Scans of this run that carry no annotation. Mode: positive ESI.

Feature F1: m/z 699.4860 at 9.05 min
699.486 100 / 117.092 4 / 389.254 3 / 505.339 3 / 447.296 3 / 175.135 2 / 184.076 2 / 563.380 2
621.422 2 / 679.469 2 / 313.203 2 / 157.104 2 / 337.106 1 / 115.076 1

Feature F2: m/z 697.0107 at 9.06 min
117.093 100 / 175.134 88 / 186.126 79 / 447.298 65 / 389.254 63 / 679.463 56 / 563.382 54 / 115.077 53
233.176 47 / 621.426 39 / 505.343 39 / 331.214 37 / 337.107 31 / 693.459 29

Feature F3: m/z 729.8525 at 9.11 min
729.855 100 / 726.177 31 / 726.510 30 / 726.845 10 / 133.087 9 / 725.842 5 / 337.113 4 / 89.060 4
147.049 4 / 727.180 3 / 727.516 3 / 177.117 3 / 119.056 3 / 115.075 2

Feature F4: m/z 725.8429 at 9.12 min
725.841 100 / 723.497 10 / 133.087 10 / 447.296 9 / 89.062 8 / 679.471 8 / 409.270 8 / 380.249 7
117.092 7 / 621.422 7 / 505.336 7 / 337.106 6 / 438.291 6 / 438.795 6

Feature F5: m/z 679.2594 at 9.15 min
365.139 100 / 337.108 45 / 366.142 20 / 338.110 9 / 367.146 3 / 677.457 3

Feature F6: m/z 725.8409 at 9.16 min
725.841 100 / 447.295 10 / 723.495 9 / 389.253 8 / 621.428 7 / 438.296 7 / 679.470 6 / 409.271 6
117.091 6 / 380.251 6 / 505.344 6 / 563.384 5 / 496.338 5 / 525.356 5

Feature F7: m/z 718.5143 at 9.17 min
117.093 100 / 447.297 72 / 389.255 55 / 175.135 54 / 505.342 51 / 496.334 51 / 467.314 51 / 438.293 47
563.378 40 / 409.273 39 / 233.178 39 / 679.470 37 / 380.252 35 / 467.814 34

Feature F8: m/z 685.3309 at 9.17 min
685.327 100 / 115.077 7 / 367.146 7 / 337.107 6 / 89.062 6 / 133.087 5 / 175.134 4 / 445.280 3
119.054 3 / 365.137 3 / 661.455 3 / 661.960 3 / 389.250 3 / 99.082 3

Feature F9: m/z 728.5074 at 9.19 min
728.506 100 / 725.842 59 / 725.506 55 / 726.177 43 / 726.510 26 / 726.847 11 / 117.091 5 / 447.300 4
724.979 4 / 563.380 3 / 175.134 3 / 505.338 3 / 389.254 3 / 186.127 3

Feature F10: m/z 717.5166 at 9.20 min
117.092 100 / 447.297 75 / 505.341 71 / 175.135 66 / 389.256 65 / 467.315 52 / 233.177 50 / 438.292 49
679.467 48 / 621.421 44 / 563.381 43 / 157.122 43 / 496.336 42 / 380.250 40

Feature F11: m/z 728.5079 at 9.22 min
728.507 100 / 725.841 43 / 725.507 39 / 726.176 31 / 726.511 13 / 726.845 4 / 117.092 3 / 389.251 3
505.342 2 / 447.299 2 / 175.135 2 / 679.464 2 / 563.384 2 / 186.125 2

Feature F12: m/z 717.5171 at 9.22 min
117.092 100 / 447.297 75 / 389.254 71 / 175.135 54 / 505.338 52 / 621.424 43 / 438.294 42 / 679.466 39
186.126 35 / 157.105 35 / 157.123 33 / 115.077 33 / 563.382 32 / 233.176 31

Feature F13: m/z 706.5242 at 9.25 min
365.140 100 / 117.092 47 / 175.134 32 / 108.088 28 / 366.143 25 / 115.076 24 / 87.046 20 / 233.177 20
157.124 20 / 184.075 16 / 99.082 14 / 137.108 13 / 337.107 12 / 166.129 7

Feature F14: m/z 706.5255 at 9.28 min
365.139 100 / 117.092 39 / 175.135 36 / 108.087 32 / 366.143 27 / 115.076 23 / 157.123 18 / 233.177 17
87.046 17 / 99.081 16 / 184.076 15 / 137.108 14 / 337.107 9 / 166.129 7

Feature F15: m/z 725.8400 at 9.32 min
725.840 100 / 467.314 9 / 447.295 9 / 409.271 8 / 438.291 8 / 723.395 7 / 389.254 7 / 563.379 7
525.360 6 / 505.337 6 / 117.092 6 / 679.468 5 / 175.134 5 / 554.373 5

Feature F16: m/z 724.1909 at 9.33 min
447.295 100 / 438.294 95 / 496.336 90 / 505.337 88 / 467.313 84 / 117.092 75 / 389.251 75 / 563.383 72
525.356 70 / 679.470 67 / 621.428 66 / 380.250 57 / 175.134 57 / 157.123 55

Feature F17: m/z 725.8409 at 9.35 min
725.840 100 / 467.313 7 / 438.290 7 / 409.272 7 / 679.470 6 / 447.297 6 / 389.255 5 / 505.339 5
621.422 5 / 117.093 4 / 496.336 4 / 563.382 4 / 525.857 4 / 380.251 4

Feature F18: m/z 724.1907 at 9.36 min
467.313 100 / 438.291 96 / 175.133 91 / 679.468 86 / 117.091 80 / 447.296 79 / 389.251 77 / 621.425 69
409.267 69 / 563.388 68 / 505.340 67 / 525.353 62 / 186.125 54 / 496.333 49

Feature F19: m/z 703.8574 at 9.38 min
365.138 100 / 117.092 69 / 87.045 41 / 175.134 31 / 233.178 23 / 115.076 21 / 157.122 17 / 366.144 16
337.107 15 / 184.076 14 / 108.088 14 / 99.081 10 / 203.129 8 / 359.211 8

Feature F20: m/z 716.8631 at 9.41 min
713.985 100 / 713.482 86 / 714.484 54 / 438.290 40 / 447.293 34 / 389.256 33 / 409.271 31 / 467.314 30
496.337 28 / 380.250 28 / 175.134 26 / 117.091 24 / 505.339 23 / 714.991 23

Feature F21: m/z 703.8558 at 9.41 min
365.138 100 / 117.093 46 / 87.045 39 / 175.134 28 / 366.144 23 / 115.076 22 / 184.075 17 / 157.121 15
233.176 14 / 99.081 13 / 108.086 11 / 337.104 11 / 417.249 7 / 475.291 5

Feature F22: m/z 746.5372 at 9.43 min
447.296 100 / 117.092 95 / 389.251 93 / 175.134 91 / 505.337 72 / 563.382 68 / 621.424 56 / 157.104 55
737.507 46 / 679.469 44 / 331.213 40 / 186.125 40 / 233.177 36 / 115.075 31

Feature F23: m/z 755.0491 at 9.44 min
389.254 100 / 117.092 99 / 505.339 94 / 447.297 80 / 563.383 79 / 621.422 78 / 186.126 77 / 175.134 73
157.104 63 / 233.177 60 / 679.468 56 / 737.514 49 / 331.211 47 / 506.337 41

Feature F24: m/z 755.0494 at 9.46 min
175.134 100 / 389.254 96 / 117.091 94 / 447.296 91 / 505.339 83 / 621.426 83 / 563.382 80 / 157.107 60
679.464 52 / 186.126 52 / 233.177 51 / 157.122 50 / 331.216 35 / 115.075 34

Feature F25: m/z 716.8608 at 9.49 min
438.291 100 / 117.092 83 / 496.335 81 / 447.299 60 / 467.315 57 / 175.133 56 / 409.272 56 / 505.335 47
389.252 43 / 380.252 42 / 525.361 40 / 438.794 39 / 409.773 37 / 621.429 36

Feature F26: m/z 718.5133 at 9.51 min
438.293 100 / 467.314 98 / 447.294 96 / 117.092 84 / 409.272 80 / 175.133 78 / 496.333 78 / 525.355 73
380.250 66 / 389.253 62 / 467.813 62 / 505.337 58 / 679.464 53 / 621.424 52

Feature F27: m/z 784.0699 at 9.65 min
447.295 100 / 117.092 98 / 505.339 95 / 175.134 91 / 389.254 77 / 679.468 66 / 563.381 65 / 621.430 64
186.125 58 / 157.105 57 / 233.175 49 / 737.507 46 / 115.077 42 / 133.087 41

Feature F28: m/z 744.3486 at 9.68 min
744.348 100 / 133.086 10 / 147.048 5 / 337.106 5 / 742.508 5 / 726.172 4 / 725.837 4 / 163.079 4
89.061 4 / 117.092 4 / 496.331 3 / 87.047 3 / 119.053 3 / 115.074 3

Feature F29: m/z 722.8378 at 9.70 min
722.835 100 / 438.289 15 / 117.091 14 / 409.273 13 / 389.253 11 / 380.248 11 / 679.465 11 / 467.311 11
496.330 11 / 621.420 11 / 447.297 10 / 175.135 9 / 525.355 9 / 496.838 9

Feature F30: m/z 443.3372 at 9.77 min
443.338 100 / 389.172 12 / 315.098 10 / 333.114 6 / 179.071 5

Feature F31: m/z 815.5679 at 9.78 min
815.570 100 / 337.106 6 / 447.298 6 / 389.253 5 / 175.135 5 / 505.344 4 / 117.091 4 / 563.373 4
679.465 4 / 157.105 3 / 795.548 3 / 621.426 3 / 186.125 3 / 331.210 2

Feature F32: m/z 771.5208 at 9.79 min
771.523 100 / 337.107 11 / 115.076 7 / 175.133 7 / 769.533 5 / 200.122 4 / 769.240 4 / 389.253 3
737.495 3 / 621.417 3 / 233.177 3

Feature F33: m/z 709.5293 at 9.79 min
365.138 100 / 366.144 21 / 108.086 14 / 175.133 11 / 117.092 10 / 186.123 8 / 166.128 8 / 115.078 7
679.461 7 / 233.175 6 / 337.107 6 / 137.109 5 / 157.122 5 / 389.258 5

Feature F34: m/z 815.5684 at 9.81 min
815.569 100 / 447.294 5 / 505.337 5 / 186.125 4 / 563.381 4 / 117.092 4 / 621.423 3 / 175.133 3
389.255 3 / 337.106 2 / 157.123 2 / 157.106 2 / 99.081 2 / 737.510 2

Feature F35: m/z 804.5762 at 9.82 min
117.092 100 / 447.295 70 / 621.423 56 / 505.339 54 / 563.380 54 / 175.134 54 / 389.253 53 / 679.465 48
186.124 47 / 157.104 43 / 802.895 39 / 233.175 37 / 157.123 35 / 737.511 32

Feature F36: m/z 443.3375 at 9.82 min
443.338 100 / 389.171 12 / 441.328 6 / 333.110 5

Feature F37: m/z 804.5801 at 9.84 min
175.133 100 / 117.091 98 / 447.293 87 / 505.341 84 / 563.383 67 / 389.253 64 / 621.425 61 / 679.469 48
233.175 45 / 737.510 41 / 157.120 41 / 157.105 40 / 802.898 40 / 115.077 40

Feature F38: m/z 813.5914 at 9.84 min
505.339 100 / 117.092 98 / 621.420 92 / 447.295 90 / 389.255 89 / 563.382 80 / 175.135 77 / 157.105 70
233.175 65 / 186.125 55 / 679.465 55 / 737.507 41 / 622.424 39 / 115.075 37

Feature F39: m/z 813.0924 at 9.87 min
117.092 100 / 563.383 73 / 389.253 70 / 447.298 66 / 186.125 51 / 233.176 50 / 175.134 50 / 621.424 48
679.464 42 / 505.340 37 / 737.506 36 / 115.075 36 / 157.105 34 / 313.199 31

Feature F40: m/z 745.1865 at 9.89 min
745.185 100 / 438.289 9 / 409.274 8 / 380.251 7 / 737.501 7 / 117.091 6 / 496.335 6 / 525.355 5
467.313 5 / 337.105 5 / 389.254 4 / 409.772 4 / 679.471 4 / 447.296 4

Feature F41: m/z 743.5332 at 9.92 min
467.310 100 / 438.291 83 / 496.332 70 / 409.272 66 / 737.511 65 / 447.294 64 / 117.091 61 / 621.420 59
563.382 51 / 389.254 49 / 679.462 47 / 525.351 46 / 505.336 45 / 409.776 44

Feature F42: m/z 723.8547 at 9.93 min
117.092 100 / 175.133 74 / 337.111 58 / 496.339 50 / 115.077 45 / 233.177 43 / 467.309 38 / 99.082 37
447.292 36 / 380.247 35 / 157.121 34 / 186.129 32 / 679.462 30 / 108.087 29

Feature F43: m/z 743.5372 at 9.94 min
467.311 100 / 447.297 93 / 117.092 80 / 409.268 75 / 737.507 73 / 438.289 66 / 525.355 63 / 563.374 62
438.795 60 / 175.132 58 / 496.331 56 / 389.252 51 / 505.341 51 / 621.420 50

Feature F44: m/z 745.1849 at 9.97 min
745.185 100 / 496.332 9 / 409.271 7 / 467.315 7 / 679.466 7 / 438.291 7 / 389.253 6 / 505.336 6
525.354 5 / 447.296 5 / 737.505 5 / 380.245 5 / 117.092 5 / 563.381 5

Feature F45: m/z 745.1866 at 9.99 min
745.186 100 / 467.313 7 / 409.270 7 / 438.289 7 / 117.092 7 / 737.507 6 / 525.354 6 / 621.424 6
380.248 5 / 496.334 5 / 175.133 5 / 447.295 5 / 389.249 5 / 554.374 5

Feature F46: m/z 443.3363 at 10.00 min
443.338 100 / 389.176 8 / 259.034 7 / 333.110 7 / 315.100 6 / 441.321 5 / 179.070 5

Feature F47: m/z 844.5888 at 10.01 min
844.590 100 / 505.337 8 / 447.296 7 / 186.124 6 / 679.458 6 / 563.376 5 / 389.249 5 / 337.108 5
795.552 4 / 117.091 4 / 175.134 3 / 621.422 3 / 157.106 2 / 737.505 2

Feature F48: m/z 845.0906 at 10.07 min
845.091 100 / 843.583 11 / 679.462 6 / 505.333 6 / 563.387 6 / 447.294 5 / 621.421 5 / 157.104 4
737.508 4 / 186.125 4 / 389.253 3 / 117.092 3 / 795.554 3 / 175.131 3

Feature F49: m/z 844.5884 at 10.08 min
844.589 100 / 447.296 5 / 679.463 5 / 117.091 5 / 505.336 5 / 621.422 5 / 389.255 5 / 563.379 5
186.125 3 / 737.505 3 / 233.174 3 / 175.133 3 / 157.105 3 / 795.544 3

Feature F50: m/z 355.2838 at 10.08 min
355.283 100 / 105.033 5

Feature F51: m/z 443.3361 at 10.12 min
443.335 100 / 389.172 9 / 179.069 8 / 441.319 7 / 259.040 6 / 333.104 6 / 233.079 4 / 105.031 4
441.365 3 / 315.099 3

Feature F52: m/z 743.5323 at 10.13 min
117.091 100 / 438.291 86 / 737.505 86 / 525.352 81 / 467.313 79 / 679.466 76 / 496.334 76 / 505.335 72
409.269 67 / 554.374 65 / 447.297 65 / 563.380 59 / 621.423 56 / 467.811 53

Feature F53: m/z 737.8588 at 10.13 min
438.289 100 / 467.312 98 / 496.333 91 / 175.134 90 / 409.269 90 / 447.295 89 / 117.091 83 / 389.252 75
505.336 71 / 525.355 70 / 186.124 69 / 563.378 66 / 380.249 66 / 679.465 65

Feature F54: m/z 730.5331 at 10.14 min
117.091 100 / 175.134 98 / 108.086 93 / 137.108 59 / 233.175 59 / 157.122 58 / 447.297 50 / 166.128 45
115.075 43 / 505.335 43 / 99.081 38 / 563.377 34 / 389.255 31 / 621.421 30

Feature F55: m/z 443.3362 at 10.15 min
443.337 100 / 389.169 6 / 179.069 6 / 315.100 5 / 233.079 4

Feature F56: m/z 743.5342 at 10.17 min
467.312 100 / 496.333 89 / 447.292 78 / 438.290 77 / 467.817 75 / 737.505 73 / 409.270 70 / 117.091 70
175.133 66 / 380.249 65 / 679.465 61 / 525.354 55 / 389.254 52 / 505.336 52

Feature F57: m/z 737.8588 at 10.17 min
409.269 100 / 117.091 90 / 467.313 85 / 447.296 84 / 438.289 78 / 563.378 75 / 175.133 65 / 496.332 64
505.337 63 / 525.354 62 / 679.464 58 / 621.421 56 / 389.252 54 / 380.248 47

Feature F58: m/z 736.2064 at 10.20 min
467.310 100 / 438.292 98 / 409.270 98 / 175.134 88 / 447.294 87 / 389.253 81 / 380.249 74 / 117.091 71
525.354 69 / 505.338 63 / 679.465 62 / 496.335 59 / 621.424 48 / 563.380 44

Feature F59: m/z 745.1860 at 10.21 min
745.186 100 / 438.288 8 / 496.332 8 / 467.310 7 / 737.507 7 / 679.468 6 / 117.091 6 / 409.270 6
380.249 6 / 447.294 6 / 525.356 5 / 505.333 5 / 389.253 4 / 621.421 4

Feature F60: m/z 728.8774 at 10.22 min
117.092 100 / 175.133 85 / 108.087 79 / 137.107 51 / 233.177 48 / 115.075 45 / 157.122 32 / 166.128 28
99.082 24 / 621.420 22 / 505.338 20 / 447.293 20 / 195.149 19 / 389.251 19

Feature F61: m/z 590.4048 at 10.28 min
590.405 100 / 447.296 5 / 389.252 4 / 505.338 4 / 563.378 4 / 174.072 4 / 203.094 3 / 262.137 3
204.090 3 / 232.113 2 / 249.065 2 / 117.092 2 / 438.290 2 / 307.104 2

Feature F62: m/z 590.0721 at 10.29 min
590.070 100 / 174.074 8 / 249.063 6 / 389.251 5 / 563.380 4 / 505.338 4 / 447.290 3 / 203.092 3
247.048 3 / 409.268 3 / 117.092 3 / 365.142 3 / 209.028 3 / 307.108 2

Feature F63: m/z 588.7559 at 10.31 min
447.295 100 / 389.249 95 / 505.337 83 / 155.080 77 / 261.138 70 / 558.021 69 / 232.116 67 / 409.274 66
249.066 64 / 563.383 63 / 203.091 60 / 380.251 58 / 117.092 58 / 438.798 50

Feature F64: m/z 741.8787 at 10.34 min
467.312 100 / 438.290 77 / 409.269 68 / 496.332 68 / 447.295 66 / 117.091 63 / 737.507 55 / 505.338 55
380.249 54 / 525.355 54 / 525.856 52 / 679.464 49 / 467.814 43 / 175.133 41

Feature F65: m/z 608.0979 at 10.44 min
505.340 100 / 438.291 93 / 117.091 90 / 447.298 81 / 389.249 74 / 563.385 73 / 174.075 55 / 380.247 52
371.240 44 / 232.114 43 / 409.258 42 / 157.104 40 / 467.318 40 / 157.123 38

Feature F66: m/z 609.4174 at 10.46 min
609.417 100 / 438.291 6 / 505.335 5 / 447.294 5 / 389.251 4 / 563.377 4 / 117.091 4 / 232.117 4
467.312 3 / 174.071 3 / 175.133 3 / 313.198 3 / 203.091 3 / 155.080 3

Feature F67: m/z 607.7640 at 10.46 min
447.297 100 / 505.335 86 / 563.377 69 / 155.080 65 / 174.072 65 / 389.250 59 / 175.134 52 / 249.063 51
203.093 49 / 409.267 45 / 117.092 42 / 115.076 41 / 438.291 39 / 448.301 34

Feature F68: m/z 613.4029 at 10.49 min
610.086 100 / 609.753 54 / 610.419 51 / 610.753 21 / 611.089 9 / 365.147 8 / 249.060 8 / 609.420 6
563.380 6 / 209.035 5 / 174.073 5 / 423.187 5 / 447.293 4 / 505.332 4

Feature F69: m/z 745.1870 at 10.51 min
745.186 100 / 117.090 10 / 737.506 9 / 496.332 8 / 389.250 8 / 438.288 7 / 467.312 7 / 447.294 7
554.375 7 / 563.378 7 / 496.837 6 / 409.270 6 / 679.461 6 / 175.133 6

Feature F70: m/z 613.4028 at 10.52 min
610.086 100 / 610.420 53 / 609.751 46 / 610.756 16 / 209.032 8 / 249.060 8 / 174.073 8 / 365.146 5
611.087 5 / 247.047 5 / 232.114 5 / 539.274 5 / 481.231 4 / 389.254 4

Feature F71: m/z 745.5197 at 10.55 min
745.519 100 / 175.133 17 / 447.296 15 / 409.263 15 / 438.290 14 / 554.379 13 / 467.315 13 / 737.505 13
525.354 12 / 117.090 12 / 99.081 11 / 621.426 11 / 505.338 10 / 554.882 9

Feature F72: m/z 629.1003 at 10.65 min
629.099 100 / 447.297 10 / 505.338 6 / 621.423 6 / 389.253 6 / 438.291 5 / 563.381 5 / 467.311 4
342.217 4 / 409.270 4 / 467.817 3 / 380.245 3 / 175.131 3 / 313.194 3

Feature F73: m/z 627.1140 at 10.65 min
624.038 100 / 447.298 33 / 621.425 31 / 505.337 26 / 389.252 24 / 563.378 23 / 186.125 19 / 380.245 18
467.313 16 / 117.091 16 / 625.042 14 / 175.134 13 / 351.228 13 / 438.287 13

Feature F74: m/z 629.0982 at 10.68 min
629.099 100 / 447.292 9 / 621.418 8 / 389.251 7 / 505.339 7 / 563.379 6 / 467.312 6 / 117.091 5
438.292 5 / 409.269 4 / 496.334 3 / 525.358 3 / 331.207 3 / 371.241 2

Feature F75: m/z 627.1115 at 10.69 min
624.037 100 / 447.295 54 / 621.424 41 / 117.092 38 / 438.291 37 / 563.378 33 / 505.339 33 / 389.251 31
409.267 31 / 467.313 29 / 186.125 25 / 174.072 21 / 232.115 20 / 448.295 19

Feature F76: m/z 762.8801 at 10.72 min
737.504 100 / 496.331 96 / 117.091 83 / 447.290 82 / 380.249 73 / 467.307 73 / 438.293 71 / 409.270 68
525.354 68 / 175.133 63 / 679.464 62 / 583.398 60 / 505.336 56 / 233.174 51

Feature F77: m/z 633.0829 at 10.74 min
629.435 100 / 629.769 93 / 630.102 43 / 174.072 16 / 621.422 15 / 249.063 14 / 232.115 14 / 307.109 12
505.341 11 / 203.092 11 / 365.150 10 / 209.030 10 / 630.434 10 / 247.045 9

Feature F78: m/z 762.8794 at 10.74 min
117.091 100 / 438.288 91 / 467.310 89 / 447.295 83 / 496.334 81 / 389.251 75 / 505.335 68 / 737.506 62
409.271 60 / 175.134 60 / 679.474 60 / 496.838 58 / 380.245 57 / 621.418 53

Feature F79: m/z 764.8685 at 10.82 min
764.869 100 / 438.291 20 / 496.333 17 / 467.313 15 / 409.268 14 / 525.355 14 / 621.424 13 / 679.463 12
380.247 10 / 563.383 10 / 389.254 10 / 737.506 10 / 447.296 9 / 505.338 9

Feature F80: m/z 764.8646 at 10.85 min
764.868 100 / 467.310 18 / 496.333 17 / 447.295 17 / 409.271 17 / 389.249 16 / 438.292 16 / 186.124 15
380.250 13 / 679.465 13 / 737.505 13 / 505.336 13 / 525.353 13 / 117.092 13

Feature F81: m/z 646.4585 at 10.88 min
337.106 100 / 621.422 37 / 447.291 35 / 438.291 29 / 505.333 28 / 467.313 28 / 389.254 27 / 563.382 25
496.334 24 / 186.125 22 / 380.249 22 / 525.352 20 / 174.072 19 / 117.089 19

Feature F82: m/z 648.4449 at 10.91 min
648.446 100 / 337.105 37 / 389.254 10 / 447.294 8 / 621.419 8 / 438.291 7 / 467.313 6 / 563.383 6
338.109 6 / 505.335 6 / 117.091 6 / 409.266 5 / 496.336 4 / 380.248 4

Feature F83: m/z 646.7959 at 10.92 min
337.107 100 / 447.296 84 / 505.336 66 / 621.424 60 / 389.251 57 / 117.092 57 / 563.382 55 / 438.290 48
175.134 45 / 467.312 38 / 409.264 37 / 233.176 36 / 313.198 33 / 380.250 32

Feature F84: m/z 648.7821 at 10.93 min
648.782 100 / 337.107 42 / 447.292 16 / 505.337 13 / 389.252 13 / 438.293 12 / 621.422 12 / 563.384 11
380.248 10 / 467.309 10 / 409.268 9 / 525.354 8 / 117.090 7 / 338.109 7

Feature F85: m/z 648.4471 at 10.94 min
648.446 100 / 337.106 23 / 447.296 9 / 438.290 8 / 563.380 7 / 505.337 7 / 409.269 7 / 621.421 7
389.253 6 / 467.310 5 / 117.092 4 / 338.109 4 / 175.132 4 / 409.769 4

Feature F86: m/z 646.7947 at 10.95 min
337.105 100 / 447.294 90 / 505.338 66 / 389.251 60 / 621.423 55 / 409.269 53 / 563.380 52 / 175.134 48
438.290 44 / 117.091 39 / 380.249 33 / 496.333 32 / 467.312 32 / 525.355 28

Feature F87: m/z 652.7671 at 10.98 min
337.107 100 / 649.115 38 / 649.451 32 / 338.108 20 / 203.094 14 / 232.114 11 / 174.073 11 / 247.049 10
249.066 10 / 649.786 10 / 563.386 9 / 621.422 9 / 117.092 9 / 505.340 9

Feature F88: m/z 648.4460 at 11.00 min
648.446 100 / 337.106 20 / 621.420 9 / 447.293 9 / 505.337 8 / 389.252 8 / 438.289 7 / 563.377 7
409.270 6 / 117.091 5 / 467.313 4 / 496.330 4 / 175.133 4 / 438.791 4

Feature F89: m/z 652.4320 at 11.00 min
337.105 100 / 649.115 62 / 648.780 53 / 649.448 27 / 338.109 20 / 649.781 9 / 174.073 9 / 621.422 9
648.448 8 / 232.117 8 / 307.103 7 / 505.336 6 / 203.090 5 / 563.376 5

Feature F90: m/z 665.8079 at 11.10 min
621.414 100 / 389.253 92 / 409.275 86 / 554.379 82 / 447.295 74 / 663.461 59 / 505.340 47 / 232.114 43
261.137 43 / 115.076 43 / 524.349 42 / 117.092 41 / 409.768 41 / 438.294 41

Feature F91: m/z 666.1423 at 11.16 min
447.296 100 / 505.336 94 / 117.092 89 / 621.424 84 / 563.379 80 / 438.290 79 / 389.254 77 / 380.249 64
409.271 58 / 496.333 54 / 175.132 54 / 313.199 49 / 525.356 49 / 438.786 48

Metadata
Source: Homo sapiens
Instrument: maXis
Study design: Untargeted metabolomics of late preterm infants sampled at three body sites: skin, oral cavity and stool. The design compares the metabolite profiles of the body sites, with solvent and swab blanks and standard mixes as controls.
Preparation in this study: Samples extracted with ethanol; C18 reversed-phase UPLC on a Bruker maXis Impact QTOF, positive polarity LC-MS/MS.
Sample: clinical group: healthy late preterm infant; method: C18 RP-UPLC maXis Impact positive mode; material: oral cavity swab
